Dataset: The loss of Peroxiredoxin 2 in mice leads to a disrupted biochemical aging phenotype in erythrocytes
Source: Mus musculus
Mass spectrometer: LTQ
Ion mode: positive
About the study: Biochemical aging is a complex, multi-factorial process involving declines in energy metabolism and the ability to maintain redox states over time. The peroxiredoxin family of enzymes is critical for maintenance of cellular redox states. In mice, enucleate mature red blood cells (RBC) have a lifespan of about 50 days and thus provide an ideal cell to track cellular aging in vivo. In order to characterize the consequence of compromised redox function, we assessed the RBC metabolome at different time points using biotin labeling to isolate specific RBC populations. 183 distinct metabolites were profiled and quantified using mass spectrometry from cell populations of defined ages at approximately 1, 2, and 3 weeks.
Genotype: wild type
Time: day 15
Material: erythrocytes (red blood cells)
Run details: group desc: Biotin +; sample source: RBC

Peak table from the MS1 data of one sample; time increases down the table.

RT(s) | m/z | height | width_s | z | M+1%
348 | 912.7 | 1.4e4 | 3 | - | -
348 | 713.8 | 1.4e4 | 4 | - | -
348 | 591.4 | 1.1e4 | 8 | - | -
348 | 221.2 | 8.5e3 | 2 | - | -
349 | 762.4 | 4.6e4 | 4 | - | -
349 | 585.3 | 4.1e4 | 2 | - | -
349 | 764.6 | 1.7e4 | 6 | - | -
349 | 533.2 | 1.6e4 | 4 | - | -
349 | 262.1 | 1.6e4 | 11 | - | -
349 | 226.2 | 1.6e4 | 6 | - | -
349 | 211.2 | 1.5e4 | 14 | - | -
349 | 188.1 | 1.5e4 | 10 | - | -
349 | 287.3 | 1.4e4 | 7 | - | -
349 | 276.1 | 1.4e4 | 8 | - | -
349 | 436.1 | 5.7e4 | 1 | - | -
349 | 362.1 | 5.5e4 | 6 | - | -
349 | 501.6 | 4.5e4 | 3 | - | -
349 | 538.3 | 3.1e4 | 4 | - | -
349 | 532.3 | 2.3e4 | 3 | - | -
349 | 887.3 | 2.2e4 | 3 | 1 | 57
349 | 877.6 | 2.0e4 | 5 | - | -
349 | 539.2 | 1.9e4 | 3 | - | -
349 | 755.5 | 1.6e4 | 7 | - | -
349 | 507.4 | 1.6e4 | 4 | - | -
349 | 170.2 | 1.5e4 | 9 | - | -
349 | 599.5 | 1.5e4 | 3 | - | -
349 | 477.3 | 1.4e4 | 4 | - | -
349 | 626.4 | 1.4e4 | 8 | - | -
349 | 155.1 | 1.4e4 | 12 | - | -
349 | 163.1 | 1.4e4 | 15 | - | -
349 | 222.1 | 1.2e4 | 3 | - | -
349 | 176.1 | 1.1e4 | 13 | - | -
349 | 266.1 | 8.3e3 | 3 | - | -
349 | 185.2 | 4.6e4 | 16 | - | -
349 | 853.6 | 4.5e4 | 3 | - | -
349 | 537.8 | 3.5e4 | 3 | - | -
349 | 280.2 | 2.5e4 | 7 | - | -
349 | 227.1 | 2.0e4 | 4 | - | -
349 | 220.2 | 1.9e4 | 8 | - | -
349 | 178.2 | 1.9e4 | 10 | - | -
349 | 691.9 | 1.8e4 | 2 | - | -
349 | 293.4 | 1.8e4 | 6 | - | -
349 | 229.2 | 1.8e4 | 7 | - | -
349 | 216.2 | 1.7e4 | 6 | - | -
349 | 677.3 | 1.7e4 | 6 | - | -
349 | 746.8 | 1.4e4 | 3 | - | -
349 | 306.1 | 1.4e4 | 4 | - | -
349 | 275.4 | 1.0e4 | 3 | - | -
350 | 412.4 | 6.2e4 | 3 | - | -
350 | 209.1 | 2.5e4 | 10 | - | -
350 | 686.4 | 2.4e4 | 4 | - | -
350 | 124.1 | 2.3e4 | 10 | - | -
350 | 104.2 | 1.9e4 | 9 | - | -
350 | 872.6 | 1.9e4 | 5 | - | -
350 | 520.3 | 1.8e4 | 6 | - | -
350 | 637.6 | 1.7e4 | 4 | - | -
350 | 236.1 | 1.7e4 | 13 | - | -
350 | 231.3 | 1.6e4 | 5 | - | -
350 | 885.1 | 1.6e4 | 4 | - | -
350 | 292.2 | 1.3e4 | 6 | - | -
350 | 642.4 | 1.3e4 | 5 | - | -
350 | 447.3 | 1.3e4 | 2 | - | -
350 | 192.1 | 1.2e4 | 9 | - | -
350 | 905.1 | 9.9e3 | 6 | - | -
350 | 435.4 | 5.8e4 | 6 | - | -
350 | 168.1 | 4.3e4 | 10 | - | -
350 | 204.2 | 4.1e4 | 19 | - | -
350 | 763.5 | 3.7e4 | 6 | - | -
350 | 635.4 | 3.0e4 | 2 | - | -
350 | 377.3 | 2.8e4 | 16 | - | -
350 | 721.4 | 2.8e4 | 2 | - | -
350 | 207.1 | 2.5e4 | 10 | - | -
350 | 551.6 | 2.2e4 | 4 | - | -
350 | 769.7 | 1.9e4 | 3 | 1 | 59
350 | 133.2 | 1.9e4 | 11 | - | -
350 | 157.2 | 1.8e4 | 10 | - | -
350 | 610.1 | 1.8e4 | 7 | - | -
350 | 230.2 | 1.8e4 | 8 | - | -
350 | 306.5 | 1.8e4 | 8 | - | -
350 | 219.2 | 1.4e4 | 10 | - | -
350 | 326.5 | 1.4e4 | 7 | - | -
350 | 237.2 | 1.4e4 | 12 | - | -
350 | 847.5 | 1.3e4 | 2 | - | -
350 | 265.2 | 1.2e4 | 5 | - | -
350 | 261.2 | 1.2e4 | 8 | - | -
350 | 865.4 | 1.1e4 | 4 | - | -
350 | 145.2 | 9.8e3 | 11 | - | -
351 | 329.5 | 5.3e4 | 3 | - | -
351 | 166.1 | 4.9e4 | 12 | - | -
351 | 799.0 | 3.2e4 | 2 | - | -
351 | 160.4 | 3.1e4 | 3 | - | -
351 | 672.2 | 2.7e4 | 6 | - | -
351 | 194.3 | 2.6e4 | 7 | - | -
351 | 240.2 | 2.4e4 | 20 | - | -
351 | 586.4 | 2.0e4 | 6 | - | -
351 | 725.4 | 1.7e4 | 5 | - | -
351 | 333.4 | 1.6e4 | 2 | - | -
351 | 214.3 | 1.6e4 | 4 | - | -
351 | 438.2 | 1.5e4 | 4 | - | -
351 | 726.5 | 1.4e4 | 6 | 1 | 56
351 | 249.3 | 1.4e4 | 4 | - | -
351 | 334.3 | 1.2e4 | 7 | - | -
351 | 729.9 | 1.1e4 | 4 | - | -
351 | 627.2 | 9.8e3 | 3 | - | -
351 | 614.3 | 8.9e3 | 7 | - | -
351 | 786.8 | 5.5e4 | 2 | - | -
351 | 645.6 | 3.6e4 | 3 | - | -
351 | 357.3 | 3.5e4 | 2 | - | -
351 | 876.5 | 3.2e4 | 5 | - | -
351 | 667.3 | 2.5e4 | 2 | - | -
351 | 900.4 | 2.4e4 | 4 | - | -
351 | 182.2 | 2.3e4 | 6 | - | -
351 | 554.3 | 2.2e4 | 2 | - | -
351 | 605.4 | 1.9e4 | 4 | - | -
351 | 774.5 | 1.9e4 | 7 | - | -
351 | 756.6 | 1.7e4 | 2 | - | -
351 | 258.2 | 1.7e4 | 4 | - | -
351 | 179.2 | 1.6e4 | 12 | - | -
351 | 191.2 | 1.4e4 | 8 | - | -
351 | 305.2 | 1.3e4 | 5 | - | -
351 | 738.5 | 1.2e4 | 6 | - | -
351 | 652.3 | 1.1e4 | 2 | - | -
351 | 880.4 | 1.1e4 | 3 | - | -
351 | 221.2 | 1.0e4 | 8 | - | -
351 | 749.8 | 8.3e3 | 3 | - | -
352 | 477.9 | 4.6e4 | 7 | - | -
352 | 373.3 | 4.4e4 | 4 | - | -
352 | 844.6 | 3.6e4 | 4 | 1 | 81
352 | 455.1 | 3.1e4 | 9 | - | -
352 | 776.5 | 3.1e4 | 3 | - | -
352 | 913.2 | 1.9e4 | 5 | - | -
352 | 428.2 | 1.9e4 | 2 | - | -
352 | 706.5 | 1.8e4 | 3 | - | -
352 | 215.2 | 1.5e4 | 14 | - | -
352 | 561.3 | 1.5e4 | 3 | - | -
352 | 253.2 | 1.4e4 | 8 | - | -
352 | 437.3 | 1.3e4 | 6 | - | -
352 | 581.8 | 1.1e4 | 2 | - | -
352 | 918.1 | 1.1e4 | 4 | - | -
352 | 465.2 | 1.0e4 | 4 | - | -
352 | 719.2 | 1.0e4 | 2 | - | -
352 | 294.2 | 9.1e3 | 8 | - | -
352 | 180.2 | 6.0e4 | 11 | - | -
352 | 284.3 | 5.5e4 | 3 | - | -
352 | 623.5 | 5.3e4 | 2 | 1 | 46
352 | 897.6 | 4.6e4 | 3 | 1 | 66
352 | 794.6 | 4.2e4 | 6 | - | -
352 | 675.3 | 3.4e4 | 3 | 1 | 44
352 | 601.5 | 3.3e4 | 2 | - | -
352 | 868.2 | 3.1e4 | 4 | - | -
352 | 609.8 | 2.9e4 | 2 | - | -
352 | 646.3 | 2.5e4 | 6 | - | -
352 | 902.4 | 2.5e4 | 4 | - | -
352 | 878.4 | 2.4e4 | 3 | - | -
352 | 647.5 | 2.1e4 | 3 | - | -
352 | 668.2 | 2.0e4 | 5 | - | -
352 | 232.1 | 1.9e4 | 10 | - | -
352 | 314.2 | 1.9e4 | 9 | - | -
352 | 697.5 | 1.9e4 | 2 | - | -
352 | 560.5 | 1.6e4 | 3 | - | -
352 | 928.4 | 1.6e4 | 2 | - | -
352 | 821.5 | 1.6e4 | 4 | - | -
352 | 515.6 | 1.5e4 | 2 | - | -
352 | 638.4 | 1.3e4 | 3 | - | -
352 | 612.2 | 1.3e4 | 5 | - | -
352 | 917.5 | 1.3e4 | 3 | - | -
352 | 250.2 | 1.2e4 | 8 | - | -
352 | 616.4 | 1.2e4 | 2 | - | -
352 | 143.1 | 1.1e4 | 4 | - | -
352 | 865.7 | 1.1e4 | 2 | - | -
352 | 746.1 | 1.0e4 | 2 | - | -
352 | 291.1 | 9.0e3 | 4 | - | -
352 | 867.6 | 3.5e4 | 4 | - | -
352 | 882.5 | 3.0e4 | 5 | 1 | 60
352 | 769.3 | 2.9e4 | 5 | - | -
352 | 604.5 | 2.6e4 | 4 | - | -
352 | 911.6 | 2.2e4 | 9 | 1 | 69
352 | 177.0 | 2.2e4 | 11 | - | -
352 | 471.4 | 2.2e4 | 2 | - | -
352 | 381.4 | 2.0e4 | 4 | - | -
352 | 187.1 | 1.9e4 | 16 | - | -
352 | 674.4 | 1.7e4 | 3 | - | -
352 | 600.4 | 1.2e4 | 2 | - | -
352 | 193.1 | 1.1e4 | 7 | - | -
352 | 991.3 | 1.0e4 | 2 | - | -
352 | 463.2 | 1.0e4 | 2 | - | -
353 | 510.2 | 4.1e4 | 3 | 1 | 43
353 | 579.5 | 4.0e4 | 3 | 1 | 46
353 | 557.6 | 3.5e4 | 4 | - | -
353 | 466.3 | 3.3e4 | 2 | - | -
353 | 436.2 | 3.0e4 | 6 | - | -
353 | 285.3 | 2.1e4 | 7 | - | -
353 | 876.1 | 1.7e4 | 2 | - | -
353 | 243.2 | 1.3e4 | 8 | - | -
353 | 222.2 | 1.2e4 | 4 | - | -
353 | 448.3 | 9.9e3 | 3 | - | -
353 | 264.2 | 9.9e3 | 4 | - | -
353 | 476.3 | 9.5e3 | 7 | - | -
353 | 885.9 | 8.9e3 | 3 | - | -
353 | 806.9 | 3.6e4 | 2 | - | -
353 | 664.5 | 2.0e4 | 3 | - | -
353 | 889.4 | 1.7e4 | 6 | - | -
353 | 667.0 | 1.4e4 | 2 | - | -
353 | 688.4 | 1.3e4 | 3 | - | -
353 | 127.2 | 9.5e3 | 9 | - | -
353 | 408.8 | 4.5e4 | 3 | - | -
353 | 503.4 | 4.0e4 | 3 | - | -
353 | 535.4 | 2.7e4 | 2 | 1 | 44
353 | 492.1 | 2.3e4 | 2 | - | -
353 | 513.4 | 2.1e4 | 2 | 1 | 47
353 | 929.9 | 1.8e4 | 5 | - | -
353 | 696.2 | 1.7e4 | 5 | - | -
353 | 827.7 | 1.7e4 | 4 | - | -
353 | 254.2 | 1.2e4 | 11 | - | -
354 | 926.6 | 5.9e4 | 2 | - | -
354 | 491.5 | 5.7e4 | 2 | - | -
354 | 825.2 | 4.6e4 | 3 | 1 | 80
354 | 422.1 | 4.1e4 | 3 | - | -
354 | 409.6 | 3.9e4 | 2 | - | -
354 | 404.5 | 3.1e4 | 5 | - | -
354 | 524.0 | 1.7e4 | 3 | - | -
354 | 400.4 | 1.3e4 | 5 | - | -
354 | 346.4 | 1.1e4 | 4 | - | -
354 | 113.2 | 7.9e3 | 3 | - | -
354 | 819.2 | 2.4e4 | 3 | - | -
354 | 430.2 | 1.1e4 | 3 | - | -
355 | 777.6 | 4.2e4 | 2 | 1 | 50
355 | 310.3 | 1.8e4 | 5 | - | -
355 | 693.8 | 1.4e4 | 4 | - | -
355 | 722.3 | 8.6e3 | 3 | - | -
355 | 387.4 | 4.0e4 | 6 | - | -
355 | 817.6 | 3.9e4 | 9 | - | -
355 | 770.0 | 1.6e4 | 5 | - | -
356 | 896.6 | 2.5e4 | 5 | - | -
356 | 547.3 | 1.9e4 | 4 | - | -
356 | 693.4 | 1.5e4 | 2 | - | -
356 | 900.0 | 1.1e4 | 4 | - | -
356 | 911.1 | 8.6e3 | 4 | - | -
356 | 955.6 | 3.3e4 | 4 | - | -
356 | 381.9 | 2.0e4 | 3 | - | -
356 | 148.4 | 1.9e4 | 3 | - | -
356 | 549.0 | 1.4e4 | 3 | - | -
356 | 322.2 | 1.3e4 | 6 | - | -
356 | 287.1 | 1.3e4 | 2 | - | -
356 | 265.3 | 1.1e4 | 4 | - | -
356 | 314.3 | 9.5e3 | 5 | - | -
356 | 548.1 | 2.3e4 | 1 | - | -
356 | 842.4 | 1.9e4 | 5 | - | -
356 | 248.1 | 8.6e3 | 2 | - | -
357 | 761.5 | 6.7e4 | 5 | - | -
357 | 772.6 | 3.5e4 | 9 | - | -
357 | 194.3 | 1.8e4 | 3 | - | -
357 | 984.7 | 1.6e4 | 3 | - | -
357 | 428.2 | 1.4e4 | 4 | - | -
357 | 288.1 | 1.2e4 | 4 | - | -
357 | 231.2 | 1.0e4 | 3 | - | -
357 | 118.9 | 9.3e3 | 3 | - | -
357 | 932.2 | 9.2e3 | 3 | - | -
357 | 379.9 | 9.0e3 | 2 | - | -
357 | 435.2 | 2.3e4 | 5 | - | -
357 | 491.3 | 1.1e4 | 2 | - | -
357 | 244.1 | 1.0e4 | 6 | - | -
357 | 520.4 | 9.6e3 | 2 | - | -
357 | 882.9 | 8.7e3 | 3 | - | -
357 | 252.1 | 8.5e3 | 5 | - | -
357 | 270.2 | 7.9e3 | 3 | - | -
358 | 149.0 | 3.7e4 | 13 | - | -
358 | 232.1 | 2.2e4 | 2 | - | -
358 | 366.1 | 1.2e4 | 3 | - | -
358 | 292.3 | 1.1e4 | 1 | - | -
358 | 874.4 | 1.1e4 | 3 | - | -
358 | 929.3 | 1.1e4 | 3 | - | -
358 | 867.2 | 1.0e4 | 3 | - | -
358 | 442.3 | 9.0e3 | 4 | - | -
358 | 881.4 | 7.7e3 | 4 | - | -
358 | 835.4 | 6.9e4 | 6 | - | -
358 | 656.5 | 1.3e4 | 2 | - | -
358 | 775.7 | 1.2e4 | 4 | - | -
359 | 733.0 | 2.8e4 | 2 | - | -
359 | 747.9 | 1.9e4 | 2 | - | -
359 | 730.1 | 1.5e4 | 3 | - | -
359 | 538.2 | 1.5e4 | 2 | - | -
359 | 319.2 | 1.1e4 | 2 | - | -
359 | 469.3 | 1.0e4 | 4 | - | -
359 | 273.4 | 9.1e3 | 6 | - | -
359 | 379.3 | 7.7e3 | 3 | - | -
359 | 830.0 | 5.7e4 | 4 | - | -
359 | 440.2 | 5.6e4 | 3 | - | -
359 | 723.3 | 2.2e4 | 3 | - | -
359 | 375.4 | 2.2e4 | 2 | - | -
359 | 940.7 | 2.2e4 | 4 | - | -
359 | 591.4 | 1.7e4 | 1 | - | -
359 | 778.1 | 1.7e4 | 5 | - | -
359 | 638.5 | 9.0e3 | 4 | - | -
359 | 399.2 | 6.0e4 | 3 | - | -
359 | 623.2 | 3.7e4 | 5 | - | -
359 | 432.7 | 3.5e4 | 2 | - | -
359 | 891.2 | 3.4e4 | 5 | - | -
359 | 793.3 | 3.2e4 | 4 | - | -
359 | 732.6 | 1.8e4 | 3 | - | -
359 | 459.2 | 1.7e4 | 9 | - | -
359 | 818.1 | 1.5e4 | 5 | - | -
360 | 705.4 | 6.8e4 | 3 | 1 | 46
360 | 773.5 | 4.8e4 | 4 | - | -
360 | 875.2 | 4.1e4 | 3 | - | -
360 | 821.7 | 3.7e4 | 3 | - | -
360 | 896.2 | 2.5e4 | 3 | - | -
360 | 858.6 | 2.2e4 | 3 | - | -
360 | 530.0 | 1.9e4 | 3 | - | -
360 | 834.3 | 6.3e4 | 4 | - | -
360 | 523.9 | 6.2e4 | 4 | 1 | 42
360 | 705.7 | 6.0e4 | 3 | 1 | 52
360 | 873.4 | 4.2e4 | 4 | - | -
360 | 791.6 | 3.8e4 | 3 | - | -
360 | 746.5 | 1.7e4 | 3 | - | -
360 | 736.5 | 1.7e4 | 5 | - | -
360 | 754.3 | 1.6e4 | 8 | - | -
361 | 836.5 | 5.9e4 | 6 | - | -
361 | 621.5 | 5.4e4 | 4 | - | -
361 | 876.1 | 5.2e4 | 1 | - | -
361 | 624.5 | 5.0e4 | 2 | - | -
361 | 730.5 | 4.4e4 | 4 | - | -
361 | 859.4 | 3.1e4 | 4 | - | -
361 | 388.5 | 3.1e4 | 3 | - | -
361 | 851.4 | 2.8e4 | 3 | - | -
361 | 832.3 | 2.5e4 | 3 | - | -
361 | 945.7 | 2.3e4 | 2 | - | -
361 | 604.4 | 2.2e4 | 4 | - | -
361 | 897.9 | 1.4e4 | 3 | - | -
361 | 799.5 | 7.1e4 | 3 | - | -
361 | 717.3 | 6.0e4 | 5 | 1 | 52
361 | 517.4 | 4.5e4 | 2 | - | -
361 | 794.4 | 2.5e4 | 4 | - | -
361 | 508.2 | 2.5e4 | 4 | - | -
361 | 887.9 | 2.1e4 | 4 | - | -
361 | 798.4 | 4.8e4 | 2 | - | -
361 | 764.5 | 3.7e4 | 5 | - | -
361 | 284.3 | 2.9e4 | 2 | - | -
361 | 603.4 | 1.9e4 | 2 | - | -
361 | 312.4 | 1.8e4 | 4 | - | -
361 | 480.4 | 1.6e4 | 3 | - | -
361 | 327.4 | 1.3e4 | 8 | - | -
362 | 440.2 | 6.6e4 | 4 | - | -
362 | 513.3 | 6.5e4 | 2 | - | -
362 | 496.2 | 2.8e4 | 5 | - | -
362 | 682.1 | 1.9e4 | 5 | - | -
362 | 687.2 | 1.3e4 | 3 | - | -
362 | 755.1 | 1.0e4 | 5 | - | -
362 | 922.5 | 8.3e3 | 2 | - | -
362 | 751.5 | 8.3e3 | 3 | - | -
363 | 364.5 | 5.5e4 | 4 | - | -
363 | 766.6 | 3.1e4 | 1 | - | -
363 | 855.9 | 2.1e4 | 2 | - | -
363 | 664.2 | 1.9e4 | 3 | - | -
363 | 494.2 | 1.8e4 | 2 | - | -
363 | 466.2 | 1.4e4 | 2 | - | -
363 | 683.7 | 1.3e4 | 4 | - | -
363 | 380.4 | 1.3e4 | 4 | - | -
363 | 573.5 | 1.2e4 | 4 | - | -
363 | 350.3 | 1.1e4 | 6 | - | -
363 | 776.5 | 8.4e3 | 3 | - | -
363 | 835.6 | 6.4e4 | 5 | - | -
363 | 180.1 | 6.0e4 | 2 | - | -
363 | 834.8 | 5.7e4 | 3 | - | -
363 | 130.2 | 4.0e4 | 9 | - | -
363 | 365.4 | 2.6e4 | 4 | - | -
363 | 213.0 | 2.5e4 | 2 | - | -
363 | 367.4 | 2.2e4 | 7 | - | -
363 | 781.6 | 1.9e4 | 3 | - | -
363 | 530.2 | 1.4e4 | 5 | - | -
363 | 738.8 | 1.3e4 | 5 | - | -
363 | 134.2 | 1.1e4 | 5 | - | -
363 | 616.6 | 9.2e3 | 3 | - | -
363 | 720.4 | 4.8e4 | 5 | - | -
363 | 393.5 | 3.5e4 | 5 | - | -
363 | 368.4 | 2.4e4 | 3 | - | -
363 | 511.5 | 2.1e4 | 3 | - | -
363 | 845.6 | 1.9e4 | 2 | - | -
363 | 233.5 | 1.7e4 | 3 | - | -
363 | 483.6 | 1.5e4 | 3 | - | -
363 | 443.8 | 1.4e4 | 2 | - | -
363 | 752.7 | 1.1e4 | 2 | - | -
363 | 979.6 | 1.1e4 | 3 | - | -
363 | 726.4 | 9.2e3 | 3 | - | -
363 | 561.2 | 8.0e3 | 3 | - | -
364 | 205.1 | 5.5e4 | 3 | - | -
364 | 721.5 | 3.7e4 | 3 | - | -
364 | 796.5 | 3.4e4 | 6 | 1 | 75
364 | 858.2 | 2.5e4 | 4 | - | -
364 | 608.1 | 1.7e4 | 2 | - | -
364 | 496.6 | 1.6e4 | 11 | - | -
364 | 674.3 | 1.4e4 | 3 | - | -
364 | 586.8 | 1.4e4 | 3 | - | -
364 | 386.4 | 1.3e4 | 3 | - | -
364 | 779.6 | 1.3e4 | 5 | - | -
364 | 544.2 | 1.2e4 | 6 | - | -
364 | 903.9 | 1.1e4 | 4 | - | -
364 | 550.6 | 1.0e4 | 3 | - | -
364 | 832.3 | 2.4e4 | 2 | - | -
364 | 841.6 | 2.3e4 | 3 | 1 | 82
